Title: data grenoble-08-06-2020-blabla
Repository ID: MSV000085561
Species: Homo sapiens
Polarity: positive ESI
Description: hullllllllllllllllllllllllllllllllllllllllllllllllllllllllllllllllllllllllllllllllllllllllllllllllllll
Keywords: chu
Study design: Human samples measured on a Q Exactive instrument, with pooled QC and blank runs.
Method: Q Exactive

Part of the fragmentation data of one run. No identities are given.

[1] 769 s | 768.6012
{"peakList": [[57.0716, 4], [60.0825, 9], [71.0747, 5], [86.0983, 42], [98.9861, 3], [104.1089, 4], [125.0019, 24], [184.0761, 100], [627.5421, 7], [768.5988, 59]]}

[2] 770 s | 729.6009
{"peakList": [[60.0825, 7], [86.0983, 35], [104.1091, 3], [125.0019, 23], [184.0762, 100], [729.6011, 55]]}

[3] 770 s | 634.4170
{"peakList": [[60.0825, 8], [71.0748, 3], [86.0983, 38], [104.1091, 3], [125.0018, 21], [184.0761, 100], [634.4167, 65]]}

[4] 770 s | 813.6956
{"peakList": [[60.0825, 9], [71.0747, 5], [86.0983, 40], [98.9861, 4], [104.1089, 4], [125.0018, 25], [184.0761, 100], [185.0797, 7], [186.0806, 3], [813.7062, 44]]}

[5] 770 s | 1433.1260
{"peakList": [[60.0825, 9], [71.0747, 6], [86.0983, 40], [98.9861, 6], [104.1089, 5], [125.0018, 25], [184.0760, 100], [1433.1272, 20]]}

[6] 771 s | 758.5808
{"peakList": [[60.0825, 9], [71.0747, 3], [86.0983, 41], [98.9861, 3], [125.0018, 26], [184.0761, 100], [758.5795, 69]]}

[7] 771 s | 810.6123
{"peakList": [[60.0825, 10], [71.0747, 5], [86.0983, 41], [98.9860, 3], [125.0018, 26], [184.0760, 100], [810.6105, 64]]}

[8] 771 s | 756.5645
{"peakList": [[60.0825, 9], [71.0747, 4], [86.0983, 41], [98.9861, 3], [104.1089, 3], [125.0018, 25], [184.0760, 100], [756.5634, 67]]}

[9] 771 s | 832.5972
{"peakList": [[60.0825, 9], [71.0747, 5], [86.0983, 44], [98.9861, 3], [104.1088, 3], [125.0018, 26], [184.0761, 100], [832.5948, 65]]}

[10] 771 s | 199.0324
{"peakList": [[74.0982, 33], [97.0095, 21], [106.9939, 35], [125.0045, 100], [128.9528, 16], [146.9635, 17], [148.0207, 18], [158.0051, 44], [158.9637, 10], [176.0161, 35]]}

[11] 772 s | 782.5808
{"peakList": [[60.0825, 8], [71.0747, 4], [86.0983, 42], [98.9860, 3], [125.0018, 27], [184.0761, 100], [782.5798, 58]]}

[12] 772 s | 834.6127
{"peakList": [[60.0825, 9], [71.0747, 4], [86.0983, 42], [98.9861, 4], [125.0018, 26], [184.0761, 100], [834.6101, 54]]}

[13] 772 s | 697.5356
{"peakList": [[55.0559, 2], [71.0748, 4], [86.0983, 23], [146.9839, 16], [184.0763, 2], [280.2673, 2], [474.4718, 2], [514.4670, 15], [638.4582, 2], [697.5353, 100]]}

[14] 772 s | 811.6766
{"peakList": [[60.0825, 10], [71.0747, 4], [86.0983, 41], [87.1015, 4], [98.9860, 4], [125.0018, 27], [184.0761, 100], [185.0797, 9]]}

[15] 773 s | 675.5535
{"peakList": [[60.0824, 8], [71.0747, 4], [86.0983, 36], [125.0018, 24], [184.0760, 100], [675.5525, 51]]}

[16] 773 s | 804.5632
{"peakList": [[57.0716, 4], [71.0747, 6], [81.0717, 4], [86.0983, 35], [91.0561, 4], [95.0874, 4], [125.0018, 8], [146.9839, 25], [184.0760, 32], [804.5621, 100]]}

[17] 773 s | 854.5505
{"peakList": [[58.0668, 4], [60.0825, 7], [71.0747, 4], [86.0983, 36], [125.0018, 21], [184.0761, 100], [222.0918, 4], [854.5513, 49]]}

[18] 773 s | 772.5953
{"peakList": [[60.0825, 8], [71.0747, 4], [86.0983, 40], [104.1089, 4], [125.0019, 24], [184.0761, 100], [772.5951, 53]]}

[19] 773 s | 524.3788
{"peakList": [[60.0825, 13], [71.0747, 4], [86.0983, 41], [104.1089, 67], [125.0018, 19], [184.0760, 78], [506.3673, 3], [524.3785, 100]]}

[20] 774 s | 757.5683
{"peakList": [[60.0825, 9], [71.0747, 4], [86.0983, 42], [87.1016, 4], [98.9860, 3], [104.1088, 4], [125.0018, 27], [184.0760, 100], [185.0795, 10]]}

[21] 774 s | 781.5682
{"peakList": [[60.0824, 9], [71.0747, 5], [86.0983, 45], [87.1015, 5], [98.9861, 4], [125.0018, 28], [146.9839, 6], [184.0760, 100], [185.0795, 11], [781.5642, 79]]}

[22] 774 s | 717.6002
{"peakList": [[60.0825, 8], [71.0747, 4], [86.0983, 36], [104.1089, 5], [125.0018, 23], [184.0760, 100], [717.6063, 49]]}

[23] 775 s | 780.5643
{"peakList": [[60.0825, 8], [71.0747, 5], [86.0983, 45], [125.0018, 24], [146.9839, 7], [184.0760, 100], [780.5637, 85]]}

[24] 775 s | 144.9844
{"peakList": [[62.9308, 27], [71.0509, 6], [99.0459, 19], [103.9575, 5], [121.9682, 100], [127.0412, 5], [144.9843, 24]]}

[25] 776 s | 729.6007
{"peakList": [[60.0825, 8], [71.0747, 4], [86.0983, 37], [104.1089, 3], [125.0018, 24], [184.0761, 100], [729.6008, 57]]}

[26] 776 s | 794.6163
{"peakList": [[60.0825, 9], [71.0747, 4], [86.0983, 42], [98.9861, 3], [104.1089, 3], [125.0018, 26], [184.0761, 100], [794.6152, 59]]}

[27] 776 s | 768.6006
{"peakList": [[57.0715, 4], [60.0825, 8], [71.0747, 5], [86.0983, 42], [104.1089, 4], [125.0018, 24], [184.0760, 100], [627.5423, 7], [768.5984, 59]]}

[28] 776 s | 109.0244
{"peakList": [[67.0560, 6], [74.9993, 8], [77.0030, 9], [86.0082, 100], [87.0059, 42], [89.0102, 4], [95.0134, 11], [96.0111, 6], [98.0154, 23], [109.0244, 10]]}

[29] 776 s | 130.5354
{"peakList": [[67.9366, 16], [84.0462, 94], [84.0827, 100], [85.0088, 52], [88.0060, 12], [94.0141, 14], [97.0098, 58], [97.0173, 14], [108.0248, 59], [120.0255, 24]]}

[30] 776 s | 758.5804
{"peakList": [[60.0825, 9], [71.0747, 4], [86.0983, 41], [125.0018, 24], [184.0761, 100], [758.5798, 62]]}

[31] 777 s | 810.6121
{"peakList": [[60.0825, 9], [71.0747, 4], [86.0983, 40], [98.9861, 3], [104.1089, 3], [125.0018, 26], [184.0761, 100], [810.6109, 65]]}

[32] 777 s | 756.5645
{"peakList": [[60.0825, 8], [71.0747, 4], [86.0982, 39], [104.1089, 3], [125.0018, 24], [184.0760, 100], [756.5631, 60]]}

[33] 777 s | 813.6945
{"peakList": [[60.0825, 9], [71.0747, 4], [86.0983, 42], [98.9861, 3], [104.1089, 3], [125.0019, 27], [184.0761, 100], [185.0796, 7], [186.0804, 3]]}

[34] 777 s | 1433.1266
{"peakList": [[60.0825, 9], [71.0747, 6], [86.0983, 38], [98.9861, 5], [104.1089, 4], [125.0018, 26], [184.0761, 100], [1433.1279, 23]]}

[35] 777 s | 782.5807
{"peakList": [[60.0825, 9], [71.0747, 4], [86.0983, 41], [98.9861, 3], [125.0018, 25], [184.0761, 100], [782.5799, 65]]}

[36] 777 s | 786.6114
{"peakList": [[60.0825, 9], [71.0747, 4], [86.0983, 39], [125.0018, 26], [184.0761, 100], [185.0795, 3], [786.6093, 69]]}

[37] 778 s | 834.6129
{"peakList": [[60.0825, 9], [71.0747, 5], [86.0983, 42], [98.9861, 4], [104.1089, 3], [125.0018, 26], [184.0761, 100], [834.6099, 60]]}

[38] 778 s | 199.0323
{"peakList": [[74.0982, 34], [97.0095, 23], [100.0776, 11], [106.9939, 39], [125.0045, 100], [128.9528, 15], [146.9634, 16], [148.0207, 19], [158.0051, 47], [176.0160, 44]]}

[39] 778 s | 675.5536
{"peakList": [[60.0825, 9], [71.0747, 3], [86.0983, 36], [98.9860, 3], [104.1089, 3], [125.0018, 25], [184.0760, 100], [675.5525, 56]]}

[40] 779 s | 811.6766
{"peakList": [[60.0825, 9], [71.0747, 4], [86.0983, 41], [87.1016, 4], [98.9861, 4], [104.1089, 3], [125.0018, 27], [184.0761, 100], [185.0797, 9]]}

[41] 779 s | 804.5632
{"peakList": [[57.0715, 4], [71.0747, 6], [81.0717, 4], [86.0983, 32], [91.0560, 4], [95.0874, 4], [125.0018, 9], [146.9838, 21], [184.0760, 33], [804.5621, 100]]}

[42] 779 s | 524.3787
{"peakList": [[60.0825, 14], [71.0748, 4], [86.0983, 39], [104.1089, 67], [125.0018, 19], [184.0760, 80], [506.3675, 3], [524.3784, 100]]}

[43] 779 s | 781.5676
{"peakList": [[60.0825, 10], [71.0748, 5], [86.0983, 45], [87.1016, 5], [104.1090, 4], [125.0019, 27], [146.9838, 7], [184.0761, 100], [185.0797, 10], [781.5648, 79]]}

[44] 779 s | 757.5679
{"peakList": [[60.0825, 8], [71.0747, 4], [86.0983, 42], [87.1015, 4], [98.9860, 3], [104.1090, 4], [125.0018, 26], [184.0761, 100], [185.0795, 9]]}

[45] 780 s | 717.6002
{"peakList": [[60.0825, 8], [71.0747, 4], [86.0983, 38], [104.1089, 5], [125.0018, 23], [184.0761, 100], [717.6047, 46]]}

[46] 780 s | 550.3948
{"peakList": [[60.0825, 13], [71.0747, 4], [86.0983, 42], [104.1089, 70], [125.0018, 20], [184.0760, 77], [532.3827, 3], [550.3945, 100]]}

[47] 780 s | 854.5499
{"peakList": [[58.0668, 3], [60.0824, 7], [71.0747, 3], [86.0983, 34], [125.0018, 20], [184.0760, 100], [222.0920, 4], [854.5509, 51]]}

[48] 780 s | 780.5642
{"peakList": [[60.0825, 9], [71.0747, 5], [86.0983, 44], [98.9859, 3], [125.0018, 25], [146.9838, 7], [184.0760, 100], [780.5635, 82]]}

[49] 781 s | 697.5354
{"peakList": [[55.0558, 1], [67.0559, 1], [71.0747, 4], [86.0983, 19], [146.9838, 14], [184.0765, 2], [474.4711, 2], [514.4673, 15], [638.4630, 2], [697.5352, 100]]}

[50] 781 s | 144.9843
{"peakList": [[62.9308, 29], [71.0509, 5], [99.0460, 19], [103.9573, 6], [121.9682, 100], [127.0411, 4], [144.9843, 22]]}

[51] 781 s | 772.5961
{"peakList": [[60.0825, 8], [71.0748, 5], [86.0983, 40], [104.1089, 4], [125.0018, 23], [184.0761, 100], [772.5964, 53]]}

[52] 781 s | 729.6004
{"peakList": [[60.0825, 8], [86.0983, 36], [125.0018, 23], [184.0761, 100], [729.6008, 57]]}

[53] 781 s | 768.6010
{"peakList": [[57.0715, 4], [60.0825, 10], [71.0747, 5], [86.0983, 41], [91.0561, 3], [104.1089, 4], [125.0018, 25], [184.0760, 100], [627.5429, 6], [768.5982, 56]]}

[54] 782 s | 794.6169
{"peakList": [[60.0825, 10], [71.0747, 4], [86.0983, 44], [98.9860, 4], [104.1088, 4], [125.0018, 26], [184.0761, 100], [794.6152, 54]]}

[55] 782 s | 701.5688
{"peakList": [[60.0825, 9], [86.0983, 37], [104.1089, 5], [125.0018, 23], [184.0760, 100], [701.5684, 53]]}

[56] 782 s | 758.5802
{"peakList": [[60.0825, 8], [71.0747, 4], [86.0983, 38], [125.0019, 22], [184.0761, 100], [758.5797, 59]]}

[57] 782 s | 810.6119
{"peakList": [[60.0825, 8], [71.0747, 4], [86.0983, 39], [125.0018, 24], [184.0760, 100], [810.6105, 60]]}

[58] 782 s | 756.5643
{"peakList": [[60.0825, 8], [71.0747, 4], [86.0983, 39], [98.9860, 3], [104.1090, 3], [125.0018, 24], [184.0760, 100], [756.5631, 66]]}

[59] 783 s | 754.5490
{"peakList": [[60.0825, 9], [71.0747, 4], [86.0983, 44], [98.9861, 3], [104.1091, 3], [125.0018, 25], [184.0761, 100], [754.5485, 65]]}

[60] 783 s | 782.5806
{"peakList": [[60.0825, 8], [71.0747, 4], [86.0983, 40], [98.9860, 4], [125.0018, 25], [184.0761, 100], [782.5798, 54]]}
